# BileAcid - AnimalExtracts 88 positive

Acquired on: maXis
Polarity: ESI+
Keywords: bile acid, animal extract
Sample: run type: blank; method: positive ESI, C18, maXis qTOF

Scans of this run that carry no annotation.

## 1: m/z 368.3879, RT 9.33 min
268.987;6%
368.388;100%

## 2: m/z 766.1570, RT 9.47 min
223.064;17%
224.064;8%
225.048;10%
226.045;5%
227.040;5%
228.039;2%
285.010;8%
286.010;4%
287.008;6%
288.006;2%
298.081;2%
299.061;19%
300.063;15%
301.060;17%
302.060;5%
303.019;2%
303.061;2%
305.020;2%
355.069;15%
356.070;13%
357.068;24%
358.070;10%
359.028;4%
359.067;4%
360.029;3%
361.028;5%
362.025;2%
371.104;4%
372.099;4%
373.098;7%
374.094;4%
375.085;3%
430.088;3%
431.086;4%
432.085;2%
766.156;100%

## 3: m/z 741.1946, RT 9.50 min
147.064;6%
149.047;19%
167.056;88%
168.056;9%
221.086;12%
225.042;50%
226.044;9%
227.039;5%
239.095;100%
240.096;14%
241.094;10%
281.050;10%
285.010;20%
286.009;5%
299.062;98%
300.062;17%
301.060;13%
303.021;6%
341.016;5%
342.997;5%
344.977;21%
345.976;5%
355.070;26%
356.069;6%
357.069;5%
359.029;57%
360.031;15%
361.028;11%
415.037;15%
416.034;6%
418.999;8%
429.087;7%
460.955;6%
475.003;11%
476.000;5%
478.957;12%

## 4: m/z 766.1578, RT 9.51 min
184.075;4%
223.064;21%
224.062;10%
225.044;13%
225.064;10%
226.040;6%
227.042;5%
266.997;3%
268.993;2%
283.046;2%
285.011;8%
287.007;8%
297.085;2%
299.062;18%
300.064;10%
301.060;14%
302.059;6%
304.017;2%
305.014;3%
355.070;15%
356.072;10%
357.070;20%
358.066;9%
359.028;3%
359.066;6%
360.032;4%
361.025;4%
362.025;2%
371.104;3%
372.099;5%
373.097;6%
374.090;3%
375.078;6%
376.086;2%
432.089;2%
766.156;100%

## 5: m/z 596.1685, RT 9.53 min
101.074;7%
133.109;7%
167.057;60%
168.061;12%
221.083;20%
223.065;7%
225.048;12%
226.042;7%
239.094;100%
240.093;11%
281.060;20%
282.049;7%
285.011;56%
286.011;11%
287.011;18%
288.009;7%
299.063;76%
300.065;16%
301.058;16%
303.017;29%
304.025;20%
309.322;9%
310.311;38%
311.315;22%
327.338;29%
344.974;16%
355.073;78%
356.068;48%
357.068;23%
359.041;9%
373.081;10%
415.037;13%
416.039;11%
418.995;40%
420.984;12%
489.047;9%

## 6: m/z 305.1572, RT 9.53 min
125.073;5%
185.981;5%
212.239;12%
303.143;7%
305.156;100%

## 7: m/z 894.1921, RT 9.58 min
147.067;7%
149.047;11%
167.055;80%
168.057;13%
225.044;23%
239.095;100%
240.095;17%
241.093;8%
299.062;22%
300.063;9%
355.069;23%
359.029;12%
360.027;9%
415.035;6%
418.991;13%
419.996;12%
475.001;15%
476.010;10%
478.968;6%
493.016;6%
534.968;25%
535.977;11%
536.970;6%
549.032;7%
552.982;8%
563.089;6%
594.933;14%
595.937;9%
608.988;23%
609.986;13%
610.991;10%
623.051;6%
628.993;6%
697.059;15%
698.063;12%
699.056;6%

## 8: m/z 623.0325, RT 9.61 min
269.937;4%
287.948;5%
289.942;7%
311.950;4%
331.953;10%
349.965;4%
351.958;9%
353.953;4%
373.968;4%
393.971;22%
395.966;5%
413.977;12%
415.972;13%
455.988;19%
457.985;6%
475.994;21%
477.989;38%
478.988;4%
540.006;96%
541.009;10%
558.016;31%
559.025;4%
623.032;100%

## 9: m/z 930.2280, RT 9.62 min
167.055;7%
223.064;14%
224.063;6%
225.048;7%
239.095;5%
285.010;12%
286.010;6%
287.008;6%
297.083;5%
299.062;26%
300.062;16%
301.059;13%
302.059;4%
355.070;53%
356.070;41%
357.068;52%
358.068;21%
359.028;23%
359.064;8%
360.029;19%
361.026;22%
362.027;8%
371.101;22%
372.102;19%
373.098;25%
374.097;11%
375.082;6%
429.090;13%
430.089;16%
431.086;20%
432.089;9%
445.119;6%
446.120;5%
447.119;9%
448.117;5%
930.226;100%

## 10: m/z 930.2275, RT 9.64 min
167.055;7%
223.064;14%
224.064;5%
225.047;6%
239.095;5%
281.052;3%
285.010;10%
286.011;5%
287.008;6%
297.083;4%
299.063;24%
300.063;14%
301.060;14%
302.059;4%
355.070;51%
356.070;40%
357.068;48%
358.069;19%
359.028;23%
359.064;7%
360.030;14%
361.027;21%
362.026;7%
371.101;20%
372.102;14%
373.098;19%
374.096;9%
375.088;5%
429.089;12%
430.090;13%
431.087;20%
432.087;8%
445.119;5%
446.121;5%
447.118;8%
930.226;100%

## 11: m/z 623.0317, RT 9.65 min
289.943;5%
291.939;4%
329.958;4%
331.953;12%
349.967;4%
351.961;7%
353.956;6%
373.964;6%
391.975;4%
393.971;18%
395.967;5%
413.975;15%
415.974;11%
455.988;21%
457.984;5%
475.993;23%
477.989;38%
478.979;4%
540.005;93%
541.008;11%
558.016;29%
559.021;5%
623.031;100%

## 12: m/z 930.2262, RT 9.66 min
167.056;11%
223.065;14%
224.063;7%
225.043;13%
239.094;6%
285.009;13%
286.010;9%
287.005;7%
297.082;6%
298.080;6%
299.062;35%
300.063;20%
301.058;23%
355.070;62%
356.071;44%
357.068;50%
358.069;20%
359.029;29%
359.066;10%
360.030;22%
361.026;29%
362.027;10%
371.102;18%
372.102;17%
373.094;21%
374.092;11%
375.082;8%
416.036;5%
417.033;5%
429.088;14%
430.088;15%
431.086;17%
432.085;11%
446.121;6%
447.116;8%
930.226;100%
